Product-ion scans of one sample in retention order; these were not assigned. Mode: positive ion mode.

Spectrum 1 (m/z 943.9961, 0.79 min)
strong (>30%): 943.992
medium (5-30%): 342.887 355.977 500.607 541.427 748.858 789.904 810.756 902.008 940.596
weak (<5%): 718.712 734.689 932.790

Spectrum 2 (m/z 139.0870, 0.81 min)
strong (>30%): 139.087
medium (5-30%): 111.080

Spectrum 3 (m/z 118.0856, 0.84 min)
strong (>30%): 118.069 118.087

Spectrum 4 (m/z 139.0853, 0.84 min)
strong (>30%): 139.087
medium (5-30%): 121.074

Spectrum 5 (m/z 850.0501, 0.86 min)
strong (>30%): 808.003 850.051
medium (5-30%): 236.963 245.932 299.926 319.935 655.987 675.984 809.011
weak (<5%): 155.006 173.998 175.982 266.929 281.945 288.912 304.929 320.893 328.952 338.948 349.783 410.984 471.970 472.001 523.967 543.916 561.978 563.964 599.126 655.921 675.915 695.988 807.868 808.914 809.997 810.032 847.873

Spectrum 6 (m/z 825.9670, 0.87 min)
strong (>30%): 825.963
medium (5-30%): 152.027 183.909 219.109 252.931 307.896 332.986 348.978 371.953 429.526 431.928 451.820 467.894 490.471 490.832 503.938 557.968 561.911 579.950 581.956 643.968 677.988 693.931 695.956 731.313 745.954 770.925 778.121 793.264 822.038 823.020
weak (<5%): 337.897 442.057

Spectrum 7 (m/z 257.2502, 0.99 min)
strong (>30%): 197.130
medium (5-30%): 97.060 111.110 132.969 189.015 197.104 197.783 200.986

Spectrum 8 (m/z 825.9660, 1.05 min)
strong (>30%): 825.970
medium (5-30%): 197.130 222.925 229.913 246.883 248.858 250.907 252.932 264.112 265.912 308.938 337.893 355.860 357.909 441.003 456.731 463.765 469.904 474.919 543.854 570.728 581.933 583.938 623.169 667.810 693.896 695.972 711.970 735.923 739.858 753.928 823.993
weak (<5%): 693.972 791.809

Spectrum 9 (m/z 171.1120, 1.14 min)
strong (>30%): 116.049 125.988 148.022 153.094 153.995

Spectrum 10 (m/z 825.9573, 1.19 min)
strong (>30%): 244.897 825.968
medium (5-30%): 116.009 189.055 241.943 245.893 247.944 263.889 277.823 297.902 310.984 329.162 329.842 337.846 405.782 414.965 416.937 427.905 465.981 469.935 490.903 537.292 561.900 569.744 581.934 581.974 586.811 619.860 657.976 677.949 681.104 694.888 784.002 821.868 821.987 822.033

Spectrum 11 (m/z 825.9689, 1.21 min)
strong (>30%): 823.043 825.975
medium (5-30%): 233.120 245.880 247.882 247.994 248.906 250.908 259.987 266.882 311.948 337.903 339.899 354.663 362.761 377.903 392.723 402.993 433.937 447.845 449.921 469.905 470.939 501.892 509.995 561.898 581.939 627.008 675.944 693.961 695.881 695.927 728.004 804.738 821.983

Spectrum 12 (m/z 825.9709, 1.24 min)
strong (>30%): 825.965
medium (5-30%): 165.920 210.063 219.111 232.921 238.960 245.896 266.874 282.952 293.879 315.896 323.085 336.896 355.892 355.925 368.950 377.897 405.901 441.930 449.883 452.972 471.954 518.510 571.763 584.772 613.142 631.186 632.314 690.023 693.963 695.957 786.271 797.928 822.022 822.998 824.041

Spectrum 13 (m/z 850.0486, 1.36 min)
strong (>30%): 807.999 850.045
medium (5-30%): 543.958 675.986 695.974 807.895 809.012
weak (<5%): 176.992 227.922 230.915 236.955 245.935 246.926 247.930 288.010 319.902 319.948 328.966 329.963 339.946 353.987 391.940 411.964 431.924 431.961 441.894 471.950 523.982 563.959 655.043 655.911 655.965 676.957 693.962 695.834 789.995

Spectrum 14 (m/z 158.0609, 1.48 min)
strong (>30%): 158.062
medium (5-30%): 103.079 125.000 131.073 148.977
weak (<5%): 106.983

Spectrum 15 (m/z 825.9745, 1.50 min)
strong (>30%): 165.061 211.027 225.929 243.894 245.892 245.918 263.904 266.889 278.842 286.897 307.061 319.920 320.886 358.889 360.852 413.947 443.273 471.935 472.895 476.368 495.977 534.723 543.202 545.949 559.825 581.886 581.929 612.893 621.997 673.934 685.062 693.952 783.935 822.007
medium (5-30%): 543.917 561.934

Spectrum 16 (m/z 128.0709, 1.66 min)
strong (>30%): 84.964 91.053 115.022 128.072
medium (5-30%): 85.061 91.036 109.028 121.976

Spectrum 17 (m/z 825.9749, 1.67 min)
strong (>30%): 233.141 825.976
medium (5-30%): 169.108 219.109 234.134 245.889 251.116 257.923 264.889 266.887 270.947 358.886 360.920 364.864 383.058 402.971 413.936 436.946 449.919 454.796 469.902 482.915 537.651 551.118 569.782 577.903 582.953 630.956 677.963 693.936 694.788 713.947 823.009
weak (<5%): 822.006

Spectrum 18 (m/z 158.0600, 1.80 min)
strong (>30%): 158.061
medium (5-30%): 97.076 125.003 140.014 152.022

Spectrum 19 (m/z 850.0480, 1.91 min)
strong (>30%): 808.000 850.051
medium (5-30%): 299.934 359.939 543.962 563.938 675.987 676.979 809.006
weak (<5%): 228.904 318.930 319.926 328.945 329.970 348.972 359.982 379.997 391.931 431.947 433.922 436.960 441.954 441.998 445.068 445.908 471.905 523.945 523.972 554.301 583.966 638.974 655.978 695.992 807.768 807.869 809.995

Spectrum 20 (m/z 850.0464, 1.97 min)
strong (>30%): 808.006 850.054
medium (5-30%): 227.934 230.930 248.915 249.946 297.924 299.921 431.947 432.931 440.004 451.965 523.954 543.966 563.940 563.979 583.973 675.993 753.906 807.902 809.012 809.970
weak (<5%): 202.981 206.962 225.113 245.927 324.929 328.961 339.951 359.955 471.960 544.960 585.451 607.065 635.958 808.812

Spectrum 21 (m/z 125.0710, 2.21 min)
strong (>30%): 102.969 125.069
medium (5-30%): 84.958

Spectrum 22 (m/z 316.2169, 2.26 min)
strong (>30%): 102.095 103.082 114.969 123.122 128.084 223.126 230.113 254.072 274.093 314.144

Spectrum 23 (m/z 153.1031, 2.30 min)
strong (>30%): 153.100
medium (5-30%): 107.056 111.077 123.090

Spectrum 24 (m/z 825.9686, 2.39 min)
strong (>30%): 825.970
medium (5-30%): 233.125 245.901 247.875 249.934 254.909 263.897 265.900 337.868 348.745 377.905 392.757 413.904 419.819 431.848 449.905 464.941 469.920 470.916 475.165 489.201 496.239 581.935 596.037 645.432 693.947 694.791 695.950 710.444 721.982 756.687 818.618 822.012 824.377
weak (<5%): 486.391

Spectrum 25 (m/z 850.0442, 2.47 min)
strong (>30%): 807.999 850.044
medium (5-30%): 319.940 543.906 563.949 655.965 675.971 809.007
weak (<5%): 156.982 183.903 196.003 211.144 212.926 216.961 219.094 225.941 227.001 228.871 230.068 232.915 245.931 246.909 268.107 276.969 279.930 391.937 412.927 431.947 451.964 461.010 468.182 544.003 568.947 807.814 807.888 809.998

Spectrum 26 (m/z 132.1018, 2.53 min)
strong (>30%): 86.094 132.100

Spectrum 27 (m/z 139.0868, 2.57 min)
strong (>30%): 139.085
medium (5-30%): 92.059 107.061 109.076 121.051 121.074

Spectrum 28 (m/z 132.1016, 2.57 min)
strong (>30%): 132.103
medium (5-30%): 86.093

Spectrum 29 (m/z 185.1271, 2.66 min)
strong (>30%): 86.094 86.945 97.032 127.096 163.111 169.095

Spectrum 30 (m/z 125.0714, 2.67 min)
strong (>30%): 125.068
medium (5-30%): 84.970 97.076 107.084

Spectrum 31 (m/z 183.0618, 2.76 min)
strong (>30%): 159.969
medium (5-30%): 113.062 141.963 162.010 165.103 167.057 183.060

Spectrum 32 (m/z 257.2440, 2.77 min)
strong (>30%): 197.128 257.243
medium (5-30%): 124.121 195.117 198.130 235.052 236.041

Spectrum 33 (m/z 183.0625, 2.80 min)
strong (>30%): 141.958 159.969 183.063
medium (5-30%): 108.959 127.117 131.982 142.011 160.074 165.100

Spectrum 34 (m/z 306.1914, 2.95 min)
strong (>30%): 104.068 270.174 288.184 306.191
medium (5-30%): 204.037 247.072 260.160 262.046 288.154 289.184 303.195

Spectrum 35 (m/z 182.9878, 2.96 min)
strong (>30%): 127.126 159.966
medium (5-30%): 98.103 130.951 141.943 141.962 160.965 161.952 164.952 167.107 177.963 179.990

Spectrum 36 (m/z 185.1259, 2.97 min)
strong (>30%): 185.123
medium (5-30%): 115.090 146.959 159.977 163.121 167.067

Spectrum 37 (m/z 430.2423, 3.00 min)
strong (>30%): 216.123 430.238
medium (5-30%): 81.062 128.070 159.067 160.069 215.064 217.131 233.124 239.020 255.162 257.984 275.208 283.091 286.211 295.029 361.875 390.931 399.283
weak (<5%): 219.091

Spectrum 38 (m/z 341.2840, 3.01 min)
strong (>30%): 123.116 341.281
medium (5-30%): 163.015 163.048 185.134 198.853 235.054 268.204 269.194 319.052 326.027 339.278

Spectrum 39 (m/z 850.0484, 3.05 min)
strong (>30%): 808.005 850.047
medium (5-30%): 563.972 675.974 695.992 808.998
weak (<5%): 176.001 221.942 227.906 228.903 245.933 247.931 250.916 267.102 299.965 304.927 319.931 329.980 337.932 357.946 359.951 429.965 448.016 452.905 461.020 466.934 523.920 543.966 564.971 567.932 655.963 676.108 765.972 807.748 807.890 808.914

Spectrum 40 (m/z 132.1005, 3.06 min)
strong (>30%): 86.095 132.102

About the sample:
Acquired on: maXis
Run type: blank
Dataset: Staphylococcus healthy skin isolates
